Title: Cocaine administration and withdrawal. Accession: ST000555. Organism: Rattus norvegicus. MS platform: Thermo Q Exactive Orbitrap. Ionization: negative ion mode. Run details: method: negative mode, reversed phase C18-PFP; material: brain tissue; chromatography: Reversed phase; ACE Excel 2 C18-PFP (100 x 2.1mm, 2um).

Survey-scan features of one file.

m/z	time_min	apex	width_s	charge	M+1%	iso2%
583.0	5.38	2.2e6	2	1	41	10
557.9	5.38	7.5e5	2	-	-	-
339.2	5.38	3.6e5	2	1	23	-
324.8	5.38	1.3e5	2	-	-	-
939.3	5.38	1.2e5	2	1	26	-
638.4	5.38	1.0e5	2	1	31	-
349.2	5.38	5.7e4	3	-	-	-
579.8	5.38	4.0e4	1	-	-	-
648.5	5.38	4.0e4	3	-	-	-
748.9	5.38	3.7e4	2	-	-	-
621.4	5.39	1.4e5	2	-	-	-
291.3	5.39	1.3e5	2	1	31	-
844.3	5.39	8.9e4	6	-	-	-
496.2	5.39	4.4e4	5	-	-	-
267.3	5.40	6.2e6	2	1	19	2
546.9	5.40	2.8e5	2	-	-	-
608.9	5.40	2.1e5	2	-	-	-
870.2	5.40	7.5e5	16	-	-	-
885.0	5.40	2.7e5	6	-	-	-
861.1	5.40	6.0e4	2	-	-	-
571.3	5.40	5.5e4	3	-	-	-
329.3	5.41	1.5e7	2	1	25	-
658.7	5.41	3.4e5	2	1	47	13
351.3	5.41	2.3e5	3	-	-	-
221.2	5.41	1.1e5	2	-	-	-
381.2	5.41	5.0e4	3	-	-	-
286.5	5.42	9.9e4	2	-	-	-
285.3	5.42	5.3e4	2	-	-	-
483.4	5.42	4.9e4	1	1	33	-
544.3	5.42	4.6e4	2	-	-	-
317.3	5.42	4.3e4	2	-	-	-
522.2	5.42	8.1e5	2	1	31	9
610.8	5.42	1.4e5	2	-	-	-
872.2	5.42	1.3e5	3	-	-	-
606.6	5.42	1.2e5	2	-	-	-
610.1	5.42	9.4e4	4	-	-	-
508.8	5.42	7.8e4	2	-	-	-
588.6	5.42	6.9e4	3	1	34	-
341.2	5.42	5.7e4	1	-	-	-
409.4	5.42	3.7e4	3	-	-	-
255.2	5.43	7.3e7	2	1	17	2
511.0	5.43	1.4e7	3	1	20	6
305.2	5.43	1.1e7	2	1	21	2
510.2	5.43	1.6e6	2	-	-	-
560.9	5.43	1.2e6	2	-	-	-
597.4	5.43	3.8e5	2	1	33	-
301.0	5.43	1.7e5	2	-	-	-
896.2	5.43	3.9e4	3	-	-	-
601.1	5.43	3.7e4	2	-	-	-
825.0	5.43	3.7e4	2	-	-	-
509.6	5.43	5.6e5	2	-	-	-
367.8	5.43	1.2e5	1	-	-	-
954.0	5.43	8.4e4	9	1	45	19
845.3	5.43	7.9e4	5	-	-	-
352.5	5.43	7.3e4	3	-	-	-
883.1	5.43	5.7e4	4	-	-	-
533.4	5.43	5.1e4	2	-	-	-
347.4	5.43	5.1e4	2	-	-	-
701.3	5.43	4.0e4	2	-	-	-
293.3	5.44	1.8e5	2	-	-	-
877.3	5.44	1.0e5	6	1	58	-
473.3	5.45	2.1e6	2	1	36	5
536.9	5.45	1.1e6	2	1	7	-
535.7	5.45	1.4e5	2	-	-	-
534.4	5.45	8.6e4	2	-	-	-
267.3	5.46	1.6e5	2	-	-	-
627.0	5.46	5.7e4	3	1	53	-
549.8	5.46	4.0e4	2	-	-	-
281.3	5.46	1.0e8	2	1	18	2
562.9	5.46	2.5e7	2	1	28	4
561.9	5.46	2.3e6	2	-	-	-
326.9	5.46	4.0e5	2	1	24	-
498.2	5.46	1.6e5	2	-	-	-
586.5	5.46	1.2e5	2	-	-	-
585.5	5.46	1.1e5	2	-	-	-
393.8	5.46	1.0e5	2	-	-	-
365.0	5.46	8.8e4	3	-	-	-
831.5	5.46	6.1e4	4	-	-	-
548.7	5.46	5.7e4	3	-	-	-
687.1	5.46	5.4e4	4	-	-	-
613.1	5.47	1.4e5	4	1	46	26
355.3	5.47	9.6e4	1	-	-	-
727.2	5.47	7.7e4	2	-	-	-
379.2	5.47	7.1e4	2	-	-	-
822.4	5.47	6.9e4	3	-	-	-
560.4	5.47	6.9e4	3	-	-	-
627.3	5.47	6.5e4	2	1	46	15
920.8	5.47	5.0e4	2	-	-	-
809.3	5.47	4.8e4	3	-	-	-
551.0	5.48	3.9e5	2	1	19	-
640.4	5.48	2.6e5	2	1	28	20
874.7	5.48	1.0e5	3	-	-	-
393.3	5.48	7.7e4	2	-	-	-
415.2	5.48	4.6e4	3	-	-	-
684.6	5.48	3.8e4	2	-	-	-
834.6	5.48	2.6e5	6	1	36	8
550.5	5.48	1.6e5	3	-	-	-
347.3	5.48	5.1e4	1	-	-	-
612.2	5.48	4.7e4	4	-	-	-
331.3	5.49	4.1e6	2	1	26	-
269.3	5.49	3.9e6	4	-	-	-
248.2	5.49	2.1e5	2	1	30	-
271.3	5.49	1.1e5	3	-	-	-
662.9	5.49	6.1e4	2	1	50	10
600.5	5.49	3.9e4	2	-	-	-
870.2	5.50	6.2e5	7	-	-	-
302.5	5.50	5.8e4	2	-	-	-
885.1	5.50	2.0e5	6	-	-	-
715.5	5.50	4.1e4	6	-	-	-
205.2	5.51	9.0e5	2	1	16	3
833.5	5.51	4.1e5	6	-	-	-
450.3	5.51	2.3e5	2	1	22	-
319.3	5.51	9.0e4	2	1	24	-
307.3	5.51	9.6e5	2	1	22	3
270.3	5.51	7.7e5	3	-	-	-
873.4	5.51	5.6e4	6	-	-	-
884.0	5.52	3.7e5	7	-	-	-
476.3	5.52	5.6e4	2	-	-	-
845.6	5.53	1.2e5	6	-	-	-
357.3	5.54	9.0e4	2	1	22	-
295.3	5.55	8.5e5	3	1	22	4
500.3	5.55	1.7e5	2	1	25	-
869.5	5.55	9.9e4	9	-	-	-
714.5	5.55	8.9e4	8	-	-	-
954.6	5.55	3.7e4	3	-	-	-
953.2	5.56	4.8e4	7	-	-	-
394.4	5.56	3.7e4	3	-	-	-
476.3	5.57	3.5e5	2	1	37	-
559.5	5.57	5.5e4	35	-	-	-
850.5	5.57	5.3e4	5	-	-	-
931.3	5.57	4.7e4	4	1	63	-
798.1	5.57	4.2e4	2	-	-	-
876.8	5.57	4.1e4	6	-	-	-
318.5	5.58	2.1e7	2	1	20	2
317.7	5.58	6.8e6	2	-	-	-
637.5	5.58	9.6e5	2	1	30	7
316.7	5.58	7.8e5	2	-	-	-
636.5	5.58	4.1e5	3	-	-	-
315.6	5.58	1.0e5	2	-	-	-
364.3	5.58	7.0e4	2	1	28	20
635.1	5.58	7.0e4	3	-	-	-
602.2	5.59	3.2e5	1	1	32	12
333.3	5.59	1.4e5	12	1	21	-
616.1	5.59	1.3e5	2	1	44	11
601.7	5.59	5.8e4	3	-	-	-
353.4	5.59	5.6e4	3	-	-	-
328.8	5.60	8.2e4	2	-	-	-
628.9	5.60	4.2e4	2	1	60	-
283.3	5.61	3.2e7	2	1	18	2
567.0	5.61	1.9e6	2	1	34	7
329.2	5.61	7.8e4	3	-	-	-
615.1	5.61	6.1e4	2	-	-	-
904.0	5.61	4.1e4	3	-	-	-
873.6	5.61	4.9e4	29	-	-	-
254.4	5.61	4.5e4	2	-	-	-
883.7	5.62	2.3e5	7	-	-	-
309.3	5.65	6.9e5	2	1	21	5
363.2	5.65	7.6e4	2	1	25	-
478.3	5.65	2.5e5	2	1	29	4
275.2	5.65	5.0e4	2	1	28	-
645.6	5.65	4.8e4	36	-	-	-
656.7	5.65	4.3e4	9	-	-	-
295.4	5.66	3.7e4	2	-	-	-
568.0	5.67	7.2e4	2	1	31	-
452.4	5.67	6.8e4	2	1	32	-
554.0	5.67	5.9e4	2	1	31	-
657.0	5.67	3.7e4	2	-	-	-
796.1	5.68	9.3e4	6	1	44	-
929.4	5.68	7.2e4	3	-	-	-
346.4	5.70	9.2e4	45	1	32	-
930.1	5.70	5.7e4	3	-	-	-
956.9	5.72	3.8e4	2	1	54	-
478.3	5.72	1.1e6	2	1	28	5
297.3	5.72	1.9e5	2	1	25	26
618.0	5.73	9.0e4	2	1	24	10
695.4	5.73	4.9e4	2	1	35	16
538.6	5.73	4.5e4	16	-	-	-
604.0	5.74	5.3e4	3	1	42	-
580.0	5.76	4.9e4	2	1	39	17
389.2	5.77	4.0e5	2	1	24	5
301.3	5.77	1.5e5	2	1	19	-
593.9	5.77	6.2e4	3	1	61	-
315.3	5.77	5.4e4	2	1	20	-
375.0	5.77	4.7e4	2	1	34	-
627.3	5.77	3.9e4	21	-	-	-
459.4	5.77	3.7e4	5	-	-	-
406.8	5.77	5.1e4	2	1	26	-
951.8	5.79	4.0e4	7	-	-	-
277.3	5.81	5.1e5	3	1	17	-
365.2	5.81	1.5e5	3	1	22	-
394.8	5.81	1.5e5	2	-	-	-
350.9	5.81	1.4e5	3	1	24	-
259.3	5.81	1.3e5	3	-	-	-
291.3	5.81	5.2e4	2	1	16	-
260.3	5.81	4.1e4	2	1	16	-
820.4	5.84	5.5e4	36	1	56	-
645.4	5.84	4.4e4	7	-	-	-
817.4	5.84	3.8e4	6	-	-	-
632.6	5.86	5.1e4	9	1	36	-
863.1	5.86	3.8e4	13	-	-	-
311.3	5.87	8.1e5	2	1	21	4
284.3	5.87	5.5e4	4	-	-	-
253.2	5.88	3.4e5	3	1	18	-
345.3	5.88	3.0e5	46	-	-	-
445.4	5.88	2.1e5	33	1	36	-
631.5	5.88	1.5e5	5	-	-	-
370.8	5.88	7.9e4	1	-	-	-
326.9	5.88	7.4e4	2	1	22	-
860.1	5.91	1.0e6	30	1	49	14
759.6	5.91	6.3e4	26	-	-	-
846.2	5.92	1.4e6	34	1	45	-
415.2	5.93	6.0e4	2	1	28	-
569.9	5.93	5.4e4	2	1	21	8
830.4	5.93	3.8e4	36	-	-	-
929.4	5.93	1.1e5	5	-	-	-
480.3	5.94	5.2e5	2	1	37	8
367.4	5.94	6.8e4	4	-	-	-
848.2	5.96	2.1e5	35	-	-	-
303.3	5.96	5.4e5	2	1	24	6
391.2	5.96	5.1e5	2	1	30	4
377.0	5.96	1.5e5	2	1	17	3
409.1	5.96	1.0e5	2	1	22	-
659.6	5.96	9.8e4	8	1	48	-
317.2	5.96	8.7e4	2	1	29	5
965.2	5.96	4.2e4	4	1	83	-
285.3	5.97	4.0e5	2	1	24	4
420.8	5.97	1.3e5	2	1	19	-
403.4	5.97	6.0e4	15	-	-	-
816.3	5.97	5.2e4	25	-	-	-
420.3	5.97	7.3e4	4	-	-	-
596.0	6.00	1.1e5	3	1	32	-
832.6	6.00	4.3e4	38	-	-	-
845.6	6.00	1.8e5	16	-	-	-
396.5	6.00	1.3e5	3	1	31	-
582.1	6.00	8.5e4	2	1	38	15
279.3	6.01	6.8e5	3	1	21	-
859.4	6.01	2.8e5	5	-	-	-
352.9	6.01	1.6e5	3	1	29	14
849.3	6.01	7.0e4	14	1	25	-
653.4	6.01	4.5e4	21	-	-	-
396.9	6.02	1.0e5	3	1	29	15
876.5	6.02	4.1e4	5	1	68	-
417.2	6.06	9.3e4	3	1	31	8
831.6	6.07	7.3e4	44	-	-	-
869.1	6.07	4.7e4	15	-	-	-
928.9	6.07	4.6e4	7	-	-	-
447.5	6.07	4.0e4	5	-	-	-
409.4	6.13	1.5e5	4	1	30	8
536.6	6.13	8.6e4	11	1	39	-
925.1	6.14	6.6e4	4	1	39	-
717.6	6.14	4.3e4	35	-	-	-
929.8	6.15	1.5e5	33	-	-	-
305.3	6.15	4.9e4	3	1	34	-
867.8	6.15	4.3e4	17	-	-	-
687.6	6.17	1.4e5	10	1	50	-
930.9	6.19	8.2e4	19	-	-	-
699.5	6.21	4.3e4	8	-	-	-
698.5	6.22	5.3e4	6	-	-	-
951.9	6.24	8.5e4	4	-	-	-
400.9	6.27	4.6e4	4	1	6	-
